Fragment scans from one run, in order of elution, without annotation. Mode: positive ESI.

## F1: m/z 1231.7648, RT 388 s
219.175 100
1198.766 35
369.206 30
1199.778 29
1231.759 26
301.177 23
413.230 19
994.617 17
703.415 17
260.177 16
427.253 15
259.174 14
937.590 14
1200.793 11
220.181 11
704.435 11
719.431 10
938.592 10
203.145 6
1157.707 6
631.408 5
995.632 5
589.360 5
733.444 5
1187.782 4
261.179 4
370.213 4
1184.748 4
907.587 3
993.635 3
1158.710 3
689.411 3
111.915 3
429.267 3
203.111 3
204.093 3

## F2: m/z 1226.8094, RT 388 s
259.169 100
260.173 16
203.107 14
219.175 8
259.144 5
163.112 2
217.159 2
188.084 2
161.096 2
204.110 2
220.178 1
447.346 1

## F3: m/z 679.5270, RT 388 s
465.333 100
391.260 100
279.134 97
335.197 68
353.208 48
466.336 37
521.394 37
679.525 34
251.139 31
409.277 30
495.265 29
233.128 27
392.262 25
205.134 25
439.205 21
297.144 21
595.468 17
206.121 17
280.139 17
607.390 16
551.330 15
335.275 14
325.213 14
279.211 13
383.143 13
336.200 13
551.503 13
437.337 13
522.398 12
354.217 11
483.351 10
496.278 10
663.469 10
223.148 10
234.115 9
307.207 8

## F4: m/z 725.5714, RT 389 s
336.144 100
246.149 72
244.133 65
290.138 63
392.214 33
318.134 26
218.154 24
169.050 23
465.333 21
337.148 20
391.259 16
685.434 15
466.334 15
247.157 13
291.142 12
245.136 12
279.135 12
335.196 11
308.150 10
292.154 10
354.156 10
274.143 10
392.269 9
393.210 9
521.396 9
262.148 9
272.132 8
353.212 8
447.354 8
680.542 7
522.407 7
216.141 7
686.453 6
217.126 5
409.279 5
679.531 3

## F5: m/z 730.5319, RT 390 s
730.524 100
257.102 78
239.091 61
221.081 44
195.102 39
193.086 28
618.397 17
369.228 15
258.107 13
603.537 11
197.082 10
156.964 10
294.139 8
281.105 8
90.978 8
95.087 8
475.227 7
619.411 7
222.088 7
240.099 7
81.071 6
453.246 5
506.282 5
447.354 5
301.215 5
194.092 5
211.098 5
175.077 5
158.965 5
255.089 4
263.095 4
325.213 4
370.234 3
165.092 3
477.321 3
277.111 3

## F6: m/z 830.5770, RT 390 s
830.575 100
288.160 28
260.165 27
334.165 25
306.169 17
270.153 11
770.571 11
658.443 9
546.311 7
771.569 6
374.161 6
355.076 4
316.158 4
659.438 4
400.253 4
261.172 3
575.366 3
242.159 3
289.166 3
335.173 3
352.179 3
124.088 3
299.062 3
486.285 2
279.129 2
239.097 2
308.221 2
205.089 2
447.353 2
243.139 2
271.157 2
317.159 2
391.213 2
268.126 2
91.058 2
174.821 2

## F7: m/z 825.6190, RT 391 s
334.165 100
352.176 46
288.159 44
306.170 39
260.164 37
335.168 22
270.149 16
316.155 14
242.154 11
353.180 8
307.174 7
289.165 7
261.173 6
101.072 5
464.311 4
261.151 4
243.141 4
271.156 4
233.157 4
317.164 4
205.088 3
288.130 3
447.353 2
272.167 2
290.177 2
244.173 2
305.157 2
215.146 2
304.160 2
89.060 2
202.161 2
179.073 1
230.156 1
117.092 1
486.363 1
759.499 1

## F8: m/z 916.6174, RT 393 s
916.615 100
314.180 28
268.171 13
332.190 12
856.613 12
129.988 10
857.606 9
342.174 9
360.187 9
296.168 9
315.183 8
378.194 8
286.181 8
324.162 6
572.993 6
757.576 6
270.188 6
327.898 6
159.103 6

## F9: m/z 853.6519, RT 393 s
352.176 100
334.165 82
288.160 31
306.170 25
353.180 20
316.154 20
335.175 16
270.152 14
242.158 13
260.168 11
408.171 5
307.177 4
344.153 4
300.161 4
129.988 3
464.307 3
837.858 3
117.093 3
498.072 3
341.054 3
390.158 3
450.310 3
206.154 3
295.179 3
272.167 3
244.172 3
121.103 3
76.999 2

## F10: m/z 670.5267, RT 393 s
229.071 100
211.060 66
193.053 38
129.988 32
149.061 22
265.967 13
447.353 7
341.201 7
298.976 6
163.000 6
90.978 6
158.966 6
212.067 5
119.087 5
165.057 5
230.076 4
226.955 4
177.115 4
419.697 4
567.559 4
443.395 4
310.973 4
450.799 3
267.223 3
167.941 3
336.877 3
373.324 3
76.080 3

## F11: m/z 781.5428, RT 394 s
781.544 100
611.424 25
612.427 9
117.092 7
146.984 7
488.272 6
89.060 6
514.865 5
177.115 5
198.110 5
237.730 4

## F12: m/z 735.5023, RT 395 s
239.092 100
735.502 49
211.097 27
257.106 21
306.133 20
193.086 18
288.123 15
240.095 12
134.982 11
221.081 10
625.528 7
226.955 7
90.977 6
158.966 5
165.093 4
260.133 3
563.371 3
324.149 3
175.077 3
149.098 3
151.041 3
242.120 2
184.076 2
81.071 2
129.989 2
212.102 2
258.109 2
447.349 2
661.543 2
222.086 2
584.678 2
603.551 2
451.234 2
469.337 2
114.948 1
445.390 1

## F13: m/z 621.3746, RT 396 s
313.180 100
553.390 74
554.392 26
314.189 17
90.978 6
555.406 6
158.966 6
204.863 4
129.989 4
486.497 4
125.107 4
78.946 3
83.118 3
175.923 3
263.203 3

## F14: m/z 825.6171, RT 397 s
352.176 100
334.165 85
288.159 31
353.179 20
335.169 18
270.149 17
316.155 16
243.142 14
242.154 14
260.165 14
306.170 13
477.321 8
464.311 7
289.167 6
334.126 5
298.147 4
465.310 4
290.177 3
101.072 2
447.351 2
107.050 2
394.193 2
244.172 2
187.077 2
244.147 2
214.162 2
261.173 2
274.148 2
102.068 2
215.146 2
117.092 2
95.087 2
292.157 2
482.322 2
354.186 2
243.162 2

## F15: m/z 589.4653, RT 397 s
90.977 100
129.990 76
538.930 66
356.131 63
528.516 61
158.966 59
199.797 56
130.167 53
98.883 50

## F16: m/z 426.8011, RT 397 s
90.977 100
184.889 16
406.248 3
190.906 2
307.353 2
92.079 2
98.950 2

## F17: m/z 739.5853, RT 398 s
308.149 100
244.133 25
309.152 20
290.138 19
216.139 14
262.144 12
234.149 10
326.160 10
280.154 8
272.128 5
245.137 4
291.141 4
217.125 4
447.348 3
217.145 2
438.285 2
150.092 2
168.105 2
188.146 2
218.157 2
263.151 2
327.168 2
189.130 2
281.162 2
235.156 2
306.138 2
174.131 1
207.142 1
310.159 1
244.110 1
101.072 1
448.359 1
288.128 1
129.989 1
307.141 1
200.146 1

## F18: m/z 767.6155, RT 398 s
308.149 100
309.152 21
244.134 20
290.139 20
262.143 13
326.161 12
216.141 11
226.955 11
158.967 9
234.153 8
90.978 8
129.989 6
280.157 6
272.131 4
438.291 3
264.127 3
117.092 3
310.131 2
217.124 2
133.087 2
102.068 2
642.458 2
89.061 2
535.247 2
327.167 2
689.407 2
422.261 2
96.001 2
118.926 2
281.161 2

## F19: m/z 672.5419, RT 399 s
213.076 100
214.079 15
195.065 10
231.087 9
139.076 9
167.073 9
185.081 7
265.962 5
149.060 5
129.989 5
226.955 4
343.218 4
177.057 4
121.066 4
213.048 4
90.978 3
123.082 3
169.088 3
447.351 2
455.338 2
158.966 2
197.978 1
193.051 1
215.081 1
211.062 1

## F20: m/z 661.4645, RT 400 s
661.466 100
495.265 32
439.202 18
551.327 15
90.977 13
607.402 12
158.966 9
383.147 8
549.350 8
489.324 8
308.153 4
327.081 3
297.211 3
550.363 2
282.856 2
153.093 2
441.048 2
193.785 2
224.873 2
200.169 2

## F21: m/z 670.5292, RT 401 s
211.060 100
213.076 45
193.050 26
129.988 19
165.057 11
121.066 11
212.066 9
231.090 9
183.068 8
163.000 7
137.062 7
229.075 6
90.978 6
149.061 5
298.976 5
195.067 5
265.966 4
167.072 3
341.201 3
89.060 2
119.087 2
151.041 2
197.977 2
230.988 2
177.056 2
214.082 2
467.799 2
325.205 2
567.280 2
147.045 2

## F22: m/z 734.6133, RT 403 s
345.182 100
363.191 48
273.196 43
226.952 40
317.186 34
346.185 22
158.964 21
244.169 20
101.071 20
90.977 16
364.202 13
289.195 10
271.185 10
173.135 10
245.172 9
274.204 9
246.189 8
147.119 8
134.983 8
299.179 5
129.989 4
184.076 4
181.051 4
318.193 4
95.086 4
189.116 4
81.071 4
279.136 3
604.544 3
290.176 3
447.354 3
362.930 3
623.513 3
174.138 3
328.241 3
190.123 3

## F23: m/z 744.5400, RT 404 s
744.539 100
251.092 15
684.518 11
572.392 9
252.095 9
308.149 8
460.266 7
262.143 6
685.522 6
216.100 6
632.413 6
216.142 6
244.133 6
290.139 4
234.153 4
573.395 4
633.416 3
129.989 3
197.084 3
348.147 3
280.158 2
520.296 2
265.966 2
253.108 2
461.280 2
218.158 2
163.000 2
217.124 2
489.323 1
248.130 1
174.130 1
447.357 1
400.251 1
502.286 1
309.156 1
313.132 1

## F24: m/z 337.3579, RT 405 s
280.299 100
294.315 36
162.998 35
184.889 33
281.303 28
90.977 19
295.323 17
129.989 11
135.004 5
185.892 5
225.890 4
97.102 4
224.885 4
83.086 4
214.866 2

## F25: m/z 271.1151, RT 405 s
271.115 100
162.998 27
254.248 22
184.889 12
135.005 10
90.977 8
260.891 2
230.142 2
225.112 2
115.067 2
169.835 2
194.811 2
130.079 2

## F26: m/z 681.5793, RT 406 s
264.123 100
282.133 93
192.138 41
265.127 26
190.123 21
283.136 20
236.132 14
163.114 13
496.280 12
495.274 12
447.355 9
218.120 8
608.404 5
440.211 4
439.210 4
306.282 4
552.336 3
193.144 3
90.977 3
121.066 3
551.334 3
225.077 3
188.789 2
394.261 2
310.313 2
107.050 2
129.989 2
109.102 2
238.144 2
180.053 2

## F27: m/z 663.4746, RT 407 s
663.482 100
495.266 53
439.203 38
227.091 24
551.332 23
383.148 21
496.278 20
603.468 15
607.404 14
181.089 14
153.093 12
209.083 7
327.082 7
552.339 7
440.211 6
604.475 6
297.210 6
491.340 5
90.977 5
608.407 5
158.966 5
109.103 5
228.098 4
419.818 4
384.148 4
279.201 4
515.605 4
93.071 3
100.996 3

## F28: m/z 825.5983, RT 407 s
388.246 100
345.217 78
825.602 61
303.207 41
477.328 27
317.228 27
353.166 23
389.255 20
389.211 19
335.153 12
352.181 12
346.226 12
317.194 10
171.068 9
334.170 9
276.122 9
759.501 9
216.102 8
447.289 7
508.823 6
343.204 6
117.092 6
341.396 6
356.432 5

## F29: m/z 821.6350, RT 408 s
305.149 100
345.218 86
303.206 39
346.221 31
277.155 26
306.154 21
323.162 19
435.287 18
389.208 17
317.226 15
259.148 14
304.215 12
761.624 11
477.304 10
193.136 10
317.191 10
390.218 5
318.229 5
649.497 5
762.617 4
231.153 4
117.092 3
554.228 3
650.486 3
407.223 3
347.227 3
791.376 3
232.138 3
425.244 3
284.205 3
95.005 3
102.068 3
361.216 3
89.061 3
537.353 2

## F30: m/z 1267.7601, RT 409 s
219.175 100
1200.778 68
1199.771 67
220.182 17
1201.796 16
921.601 5
942.431 4
249.236 4
484.479 4
274.331 4
87.085 4
378.308 4
88.102 3
99.083 3

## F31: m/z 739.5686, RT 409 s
575.428 100
576.432 47
308.149 43
739.565 35
264.160 20
463.312 15
262.148 12
222.151 6
188.146 6
302.212 5
216.141 5
290.143 4
280.158 4
326.164 4
309.156 3
241.993 3

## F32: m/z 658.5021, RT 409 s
658.502 100
546.376 23
227.092 12
434.252 10
547.379 7
269.102 3
322.126 3
435.255 3
223.100 3
181.086 3
153.093 2
416.251 2
228.099 2
304.122 1
135.082 1
177.093 1
209.084 1
251.094 1
546.296 1
199.099 1
179.109 1
225.078 1
205.089 1
223.064 1
137.061 1
548.391 1
195.067 1

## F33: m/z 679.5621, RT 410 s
264.123 100
282.133 90
192.139 29
190.123 18
265.126 17
495.268 16
236.128 15
283.141 13
218.121 9
163.114 9
551.516 8
607.403 8
551.339 7
165.130 7
264.097 5
439.209 4
107.050 3
663.463 3
447.353 3
496.286 2
193.144 2
238.146 2
191.128 2
552.516 2
150.094 2
265.212 2
256.808 2
470.000 2
156.094 1

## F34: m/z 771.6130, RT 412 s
666.531 100
667.535 54
228.087 46
182.081 40
210.076 34
382.225 33
554.405 23
200.095 22
164.073 17
98.061 16
512.365 15
340.218 15
211.063 14
424.278 14
226.955 12
312.147 10
312.221 8
265.965 7
383.231 7
350.274 6
668.543 6
442.288 5
396.278 5
555.415 5
229.094 4
525.240 4
698.734 4
327.734 4
110.073 4
98.055 4
246.101 3
85.015 3

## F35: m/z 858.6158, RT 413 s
311.111 100
858.612 36
247.099 21
293.103 16
367.179 12
312.120 8
237.117 7
434.100 6
275.096 6
265.109 6
267.896 6
368.184 5
75.988 5
249.114 5
78.036 4

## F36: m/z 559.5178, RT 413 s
559.518 100
449.286 11
337.163 7
90.977 3
129.989 1
169.052 1
158.965 1
519.012 1
295.073 1
178.869 1
118.142 1

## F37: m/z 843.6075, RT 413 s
843.605 100
783.602 26
305.152 21
784.602 10
277.158 8
129.989 7
761.612 7
323.167 6
90.977 5
158.042 4
106.097 4

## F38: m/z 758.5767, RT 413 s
295.080 100
249.076 91
313.091 83
221.081 73
184.074 68
369.155 64
203.070 64
323.150 46
277.071 45
425.218 43
223.096 41
277.147 38
351.150 36
305.142 35
267.091 33
205.089 32
279.164 27
161.061 23
231.066 21
397.229 15
296.088 13
314.098 13
226.954 12
370.165 11
81.070 11
629.556 10
222.085 10
156.966 10
447.350 10
426.224 10
379.216 9
102.068 9
226.108 9
175.078 8
341.165 8
247.834 8

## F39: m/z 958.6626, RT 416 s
958.657 100
314.180 28
342.175 26
388.182 25
406.190 18
370.170 12
332.188 9
296.169 9
898.651 8
286.182 7
721.746 7
360.184 6
685.233 6
646.793 6
158.967 6
313.214 5
388.135 5
510.758 5
232.236 5
268.174 5

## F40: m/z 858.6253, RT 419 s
311.112 100
293.102 40
293.172 37
247.097 30
275.092 23
265.107 18
219.105 17
312.120 17
391.289 13
229.089 12
367.181 12
858.626 12
283.122 11
294.108 10
205.087 7
385.187 7
249.116 6
201.092 3
237.115 3
276.096 3
335.224 3
158.966 3
203.110 3
90.977 3
248.104 3
231.104 3
311.060 3
89.060 3
435.932 3
82.912 3
447.349 3
173.098 3
312.155 3
129.989 2
137.133 2

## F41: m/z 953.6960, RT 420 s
406.186 100
388.176 29
407.191 26
342.171 24
314.174 20
296.164 19
370.164 16
360.182 15
324.159 12
462.256 10
480.270 9
332.191 8
389.185 8
343.177 4
378.198 4
268.173 3
344.191 3
361.192 3
371.172 3
297.170 3
315.183 3
321.185 2
424.205 2
298.186 2
349.185 2
124.105 2
706.403 2
129.988 2
361.288 2
326.185 2
182.792 2
117.067 2

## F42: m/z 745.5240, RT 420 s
745.524 100
235.137 17
309.133 14
263.132 11
129.989 9
633.405 6
281.142 4
291.126 3
634.402 3
90.977 3
265.966 2
304.978 2
279.088 2
89.061 2
416.987 2
573.758 2
163.000 2
461.255 2
217.127 2
329.887 2
81.070 2
89.927 2

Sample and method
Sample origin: Zea mays with Bacillus subtilis
Mass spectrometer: Q-Exactive
Preparation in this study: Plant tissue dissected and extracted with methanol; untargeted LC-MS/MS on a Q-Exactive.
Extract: methanol
Material: corn plant tissue
Treatment: Bacillus subtilis inoculation
Data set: Corn-Bacillus Interaction V
Tags: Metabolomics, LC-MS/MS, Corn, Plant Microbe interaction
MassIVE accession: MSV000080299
